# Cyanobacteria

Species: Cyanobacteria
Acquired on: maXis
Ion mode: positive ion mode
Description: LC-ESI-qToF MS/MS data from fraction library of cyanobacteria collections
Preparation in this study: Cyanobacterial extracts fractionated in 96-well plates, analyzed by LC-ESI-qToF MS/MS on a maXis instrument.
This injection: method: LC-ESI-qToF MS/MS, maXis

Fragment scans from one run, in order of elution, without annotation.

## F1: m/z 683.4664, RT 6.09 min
productMz = [109.068, 203.023, 272.056, 311.093, 447.987, 475.332, 497.306, 555.155, 680.220, 680.511];
abundance = [70, 65, 62, 62, 65, 64, 100, 62, 64, 62];

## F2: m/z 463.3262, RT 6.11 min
productMz = [127.038, 163.153, 171.069, 199.100, 215.088, 218.077, 377.200, 393.264, 408.780, 461.283];
abundance = [100, 52, 64, 64, 49, 78, 60, 47, 47, 96];

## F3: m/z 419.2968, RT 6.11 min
productMz = [171.065, 172.069, 227.200, 292.168, 353.172, 370.225, 385.178, 387.736, 416.231, 417.279];
abundance = [84, 51, 89, 51, 51, 51, 56, 56, 59, 100];

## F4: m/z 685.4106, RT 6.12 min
productMz = [228.146, 313.276, 471.371, 497.306, 498.323, 513.254, 557.314, 615.381, 666.420, 683.434];
abundance = [7, 7, 7, 18, 10, 7, 7, 7, 7, 100];

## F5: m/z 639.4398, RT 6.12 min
productMz = [227.963, 243.129, 263.016, 312.259, 313.269, 351.170, 386.296, 407.152, 477.765, 544.328];
abundance = [77, 81, 73, 84, 100, 89, 81, 79, 74, 79];

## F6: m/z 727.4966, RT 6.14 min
productMz = [131.138, 184.077, 201.015, 311.150, 312.160, 313.276, 315.120, 343.228, 549.379, 550.376];
abundance = [33, 28, 35, 28, 29, 67, 32, 28, 100, 41];

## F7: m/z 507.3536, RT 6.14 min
productMz = [216.104, 232.148, 289.190, 303.981, 311.127, 383.154, 467.311, 469.356, 485.826, 505.322];
abundance = [43, 41, 38, 39, 36, 39, 100, 39, 36, 36];

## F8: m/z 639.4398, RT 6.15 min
productMz = [132.986, 227.122, 227.200, 237.122, 259.077, 266.187, 292.080, 313.270, 493.249, 593.822];
abundance = [84, 90, 83, 100, 95, 81, 84, 79, 98, 98];

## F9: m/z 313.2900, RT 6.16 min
productMz = [97.070, 145.120, 149.066, 151.150, 161.139, 233.116, 237.239, 257.009, 257.243, 278.075];
abundance = [65, 73, 66, 82, 87, 65, 70, 79, 100, 66];

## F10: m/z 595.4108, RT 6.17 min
productMz = [140.071, 232.087, 254.994, 275.159, 346.257, 348.185, 411.200, 413.281, 446.047, 509.276];
abundance = [71, 52, 54, 100, 52, 62, 57, 58, 59, 69];

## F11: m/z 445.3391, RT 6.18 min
productMz = [189.075, 190.079, 313.274, 314.279, 316.180, 409.310, 427.305, 428.305, 442.317, 443.293];
abundance = [25, 15, 100, 16, 15, 14, 57, 22, 15, 17];

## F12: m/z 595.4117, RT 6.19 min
productMz = [140.069, 149.081, 184.108, 219.181, 235.095, 257.137, 454.356, 509.274, 531.301, 556.004];
abundance = [78, 78, 71, 81, 84, 82, 69, 100, 74, 78];

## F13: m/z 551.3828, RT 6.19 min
productMz = [156.080, 171.065, 324.163, 388.242, 470.408, 472.305, 481.329, 484.319, 534.331, 549.348];
abundance = [76, 61, 64, 73, 64, 62, 84, 70, 62, 100];

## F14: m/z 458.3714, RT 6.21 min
productMz = [303.087, 314.168, 315.180, 316.186, 324.955, 335.276, 341.260, 381.225, 441.323, 442.323];
abundance = [13, 12, 100, 19, 14, 15, 17, 13, 69, 40];

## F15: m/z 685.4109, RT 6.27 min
productMz = [151.152, 226.957, 313.271, 340.274, 497.306, 505.386, 638.854, 641.385, 683.359, 683.432];
abundance = [16, 19, 18, 18, 43, 18, 15, 47, 39, 100];

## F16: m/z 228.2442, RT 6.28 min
productMz = [139.080, 145.932, 152.946, 158.961, 163.939, 171.083, 186.960, 209.156];
abundance = [62, 65, 64, 51, 51, 56, 100, 45];

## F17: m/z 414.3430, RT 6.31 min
productMz = [121.066, 133.087, 209.124, 248.218, 271.155, 271.252, 272.161, 298.116, 397.296, 411.382];
abundance = [9, 12, 8, 9, 100, 8, 20, 9, 35, 10];

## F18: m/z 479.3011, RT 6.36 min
productMz = [190.153, 221.147, 243.101, 298.711, 358.652, 391.944, 401.303, 409.794, 419.249, 477.271];
abundance = [81, 98, 88, 97, 86, 81, 100, 98, 78, 76];

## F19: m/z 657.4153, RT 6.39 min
productMz = [128.958, 156.107, 239.127, 313.271, 388.877, 401.147, 475.328, 477.361, 497.309, 498.306];
abundance = [25, 33, 26, 60, 29, 43, 34, 45, 100, 35];

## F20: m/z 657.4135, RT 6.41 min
productMz = [97.035, 257.247, 313.272, 401.135, 456.233, 477.366, 481.351, 497.308, 498.305, 583.328];
abundance = [53, 76, 83, 89, 54, 94, 52, 100, 96, 58];

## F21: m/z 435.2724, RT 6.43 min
productMz = [165.861, 215.006, 245.237, 247.201, 257.163, 272.266, 289.251, 293.363, 334.184, 432.277];
abundance = [83, 95, 100, 73, 81, 98, 84, 83, 98, 73];

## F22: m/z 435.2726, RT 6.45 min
productMz = [227.131, 249.123, 267.149, 269.701, 336.162, 376.249, 408.703, 426.277, 432.280, 433.293];
abundance = [51, 51, 45, 55, 52, 48, 49, 52, 100, 60];

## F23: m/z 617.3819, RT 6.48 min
productMz = [173.045, 243.935, 314.279, 315.106, 315.145, 316.113, 427.456, 599.354, 614.348, 615.359];
abundance = [20, 20, 20, 100, 23, 27, 21, 23, 29, 26];

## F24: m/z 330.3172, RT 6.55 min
productMz = [96.091, 180.097, 249.268, 254.287, 284.296, 285.299, 294.280, 312.291, 313.294, 328.358];
abundance = [7, 9, 9, 7, 12, 10, 22, 100, 36, 7];

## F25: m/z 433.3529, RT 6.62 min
productMz = [143.087, 145.102, 157.100, 239.173, 287.202, 349.290, 350.291, 351.298, 397.310, 415.317];
abundance = [21, 31, 9, 9, 12, 100, 54, 11, 21, 16];

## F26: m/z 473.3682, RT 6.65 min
productMz = [130.081, 158.999, 165.170, 239.237, 313.271, 315.164, 357.308, 470.287, 470.336, 471.345];
abundance = [47, 40, 40, 49, 42, 72, 40, 97, 40, 100];

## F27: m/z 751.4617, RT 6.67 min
productMz = [160.045, 297.183, 313.275, 315.106, 316.210, 399.199, 495.179, 497.309, 569.323, 584.848];
abundance = [29, 35, 100, 47, 31, 30, 30, 87, 41, 32];

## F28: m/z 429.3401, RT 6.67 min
productMz = [95.085, 111.083, 139.973, 155.087, 157.106, 363.181, 386.198, 386.288, 391.164, 427.326];
abundance = [80, 85, 67, 83, 76, 77, 83, 79, 76, 100];

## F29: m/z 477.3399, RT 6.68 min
productMz = [173.076, 197.136, 199.105, 202.129, 253.039, 253.061, 313.271, 381.287, 475.318, 475.811];
abundance = [41, 45, 48, 50, 63, 44, 100, 46, 63, 45];

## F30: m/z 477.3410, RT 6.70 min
productMz = [111.047, 165.986, 212.983, 253.035, 296.127, 384.198, 395.220, 420.733, 457.376, 475.335];
abundance = [67, 80, 60, 100, 67, 64, 79, 79, 66, 91];
